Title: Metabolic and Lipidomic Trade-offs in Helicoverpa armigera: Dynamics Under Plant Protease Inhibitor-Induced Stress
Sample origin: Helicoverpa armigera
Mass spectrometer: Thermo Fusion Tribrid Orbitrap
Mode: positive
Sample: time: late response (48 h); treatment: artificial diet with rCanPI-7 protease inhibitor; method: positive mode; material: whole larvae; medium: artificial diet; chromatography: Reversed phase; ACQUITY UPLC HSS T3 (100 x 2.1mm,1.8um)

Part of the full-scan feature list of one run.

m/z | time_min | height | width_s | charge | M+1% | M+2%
339.3046 | 9.21 | 7.0e4 | 15 | - | - | -
639.5319 | 9.21 | 5.3e4 | 17 | - | - | -
600.5566 | 9.21 | 5.2e4 | 9 | - | - | -
283.2420 | 9.21 | 4.8e4 | 9 | - | - | -
271.2419 | 9.21 | 4.8e4 | 7 | - | - | -
640.4614 | 9.21 | 4.5e4 | 26 | - | - | -
542.4780 | 9.21 | 4.2e4 | 7 | - | - | -
530.4570 | 9.24 | 1.1e6 | 13 | 1 | 38 | 7
800.5216 | 9.24 | 5.1e5 | 19 | 1 | 55 | -
529.4366 | 9.24 | 5.0e5 | 15 | 1 | 43 | 11
442.4045 | 9.24 | 2.8e5 | 11 | 1 | 36 | -
792.5763 | 9.24 | 1.2e5 | 24 | 1 | 57 | -
780.5172 | 9.24 | 9.9e4 | 22 | 1 | 41 | -
770.5343 | 9.24 | 9.4e4 | 20 | 1 | 63 | -
640.5154 | 9.24 | 8.8e4 | 34 | 1 | 35 | -
343.2995 | 9.24 | 8.1e4 | 11 | - | - | -
325.2889 | 9.24 | 6.3e4 | 9 | - | - | -
788.5819 | 9.24 | 6.0e4 | 22 | - | - | -
929.5523 | 9.24 | 5.3e4 | 17 | - | - | -
702.8639 | 9.24 | 5.2e4 | 46 | - | - | -
257.2263 | 9.24 | 4.8e4 | 7 | - | - | -
830.5552 | 9.24 | 4.6e4 | 30 | - | - | -
758.5338 | 9.27 | 8.3e5 | 19 | 1 | 49 | -
702.5074 | 9.27 | 7.5e5 | 17 | 1 | 40 | 11
540.4266 | 9.27 | 3.6e5 | 15 | 1 | 31 | -
589.4831 | 9.27 | 2.2e5 | 28 | 1 | 33 | 20
645.4706 | 9.27 | 1.3e5 | 41 | 1 | 45 | -
516.4411 | 9.27 | 1.2e5 | 13 | - | - | -
777.5850 | 9.27 | 7.9e4 | 19 | - | - | -
429.3705 | 9.27 | 7.6e4 | 20 | - | - | -
571.4727 | 9.27 | 7.4e4 | 26 | - | - | -
424.4150 | 9.27 | 6.4e4 | 13 | - | - | -
261.2212 | 9.27 | 5.6e4 | 22 | - | - | -
624.8477 | 9.27 | 4.8e4 | 41 | - | - | -
667.4160 | 9.27 | 4.7e4 | 13 | - | - | -
958.7346 | 9.27 | 4.6e4 | 15 | - | - | -
359.3519 | 9.27 | 4.2e4 | 26 | - | - | -
671.4861 | 9.30 | 6.0e5 | 15 | - | - | -
666.5308 | 9.30 | 3.9e5 | 17 | 1 | 37 | -
606.5095 | 9.30 | 2.9e5 | 34 | 1 | 39 | -
615.3685 | 9.30 | 2.8e5 | 22 | 1 | 36 | -
434.3063 | 9.30 | 1.3e5 | 11 | - | - | -
619.4805 | 9.30 | 1.1e5 | 19 | - | - | -
429.3510 | 9.30 | 1.1e5 | 9 | - | - | -
868.5082 | 9.30 | 9.8e4 | 15 | - | - | -
885.4675 | 9.30 | 9.1e4 | 13 | 1 | 59 | -
687.4603 | 9.30 | 7.7e4 | 11 | - | - | -
665.5476 | 9.30 | 6.9e4 | 24 | - | - | -
778.5812 | 9.30 | 6.4e4 | 13 | - | - | -
436.3786 | 9.30 | 6.1e4 | 11 | - | - | -
963.6908 | 9.30 | 5.2e4 | 22 | 1 | 65 | -
417.3363 | 9.30 | 5.1e4 | 13 | - | - | -
579.4614 | 9.30 | 4.6e4 | 22 | - | - | -
649.5021 | 9.33 | 8.4e5 | 21 | 1 | 44 | 11
850.5446 | 9.33 | 4.1e5 | 19 | 1 | 53 | 13
732.5180 | 9.33 | 2.0e5 | 17 | 1 | 44 | -
715.5392 | 9.33 | 1.3e5 | 28 | - | - | -
670.4683 | 9.33 | 1.2e5 | 11 | - | - | -
833.5181 | 9.33 | 1.2e5 | 13 | - | - | -
855.4997 | 9.33 | 1.0e5 | 13 | 1 | 52 | -
900.5608 | 9.33 | 8.6e4 | 26 | 1 | 56 | -
366.3730 | 9.33 | 5.3e4 | 13 | - | - | -
535.3972 | 9.33 | 5.1e4 | 7 | - | - | -
665.4758 | 9.33 | 4.8e4 | 9 | - | - | -
612.4687 | 9.33 | 4.7e4 | 26 | - | - | -
802.4986 | 9.33 | 4.4e4 | 15 | - | - | -
631.4810 | 9.36 | 3.8e5 | 11 | 1 | 29 | -
644.5468 | 9.36 | 3.0e5 | 15 | 1 | 40 | -
691.5629 | 9.36 | 1.7e5 | 22 | - | - | -
691.4918 | 9.36 | 1.1e5 | 24 | 1 | 47 | -
917.4394 | 9.36 | 7.4e4 | 9 | - | - | -
609.5093 | 9.36 | 7.3e4 | 19 | - | - | -
659.4979 | 9.36 | 4.6e4 | 21 | - | - | -
670.5627 | 9.40 | 8.1e5 | 24 | 1 | 44 | 10
368.3887 | 9.40 | 7.2e5 | 13 | 1 | 28 | -
876.5604 | 9.40 | 5.9e5 | 21 | 1 | 45 | 16
823.5661 | 9.40 | 2.1e5 | 26 | - | - | -
637.5153 | 9.40 | 2.1e5 | 35 | 1 | 46 | -
726.5080 | 9.40 | 1.5e5 | 15 | 1 | 52 | -
635.5250 | 9.40 | 1.3e5 | 24 | 1 | 40 | -
990.6677 | 9.40 | 9.7e4 | 13 | 1 | 65 | -
859.5336 | 9.40 | 9.3e4 | 22 | 1 | 60 | -
414.4305 | 9.40 | 8.0e4 | 15 | - | - | -
488.8726 | 9.40 | 6.7e4 | 35 | - | - | -
470.3841 | 9.40 | 6.2e4 | 7 | - | - | -
595.4334 | 9.40 | 6.2e4 | 28 | - | - | -
421.3288 | 9.40 | 6.0e4 | 15 | - | - | -
724.4909 | 9.40 | 5.8e4 | 22 | - | - | -
578.5123 | 9.40 | 5.6e4 | 9 | - | - | -
637.3505 | 9.40 | 4.4e4 | 17 | - | - | -
661.5286 | 9.43 | 8.9e5 | 17 | 1 | 42 | -
647.4864 | 9.43 | 7.2e5 | 15 | 1 | 40 | -
407.2905 | 9.43 | 6.0e5 | 21 | 1 | 23 | -
720.5417 | 9.43 | 3.0e5 | 11 | - | - | -
642.5310 | 9.43 | 2.9e5 | 15 | 1 | 49 | -
417.3704 | 9.43 | 1.4e5 | 13 | - | - | -
881.5160 | 9.43 | 1.3e5 | 26 | 1 | 49 | -
697.5728 | 9.43 | 1.2e5 | 21 | - | - | -
677.5465 | 9.43 | 1.1e5 | 15 | - | - | -
590.4774 | 9.43 | 1.0e5 | 35 | - | - | -
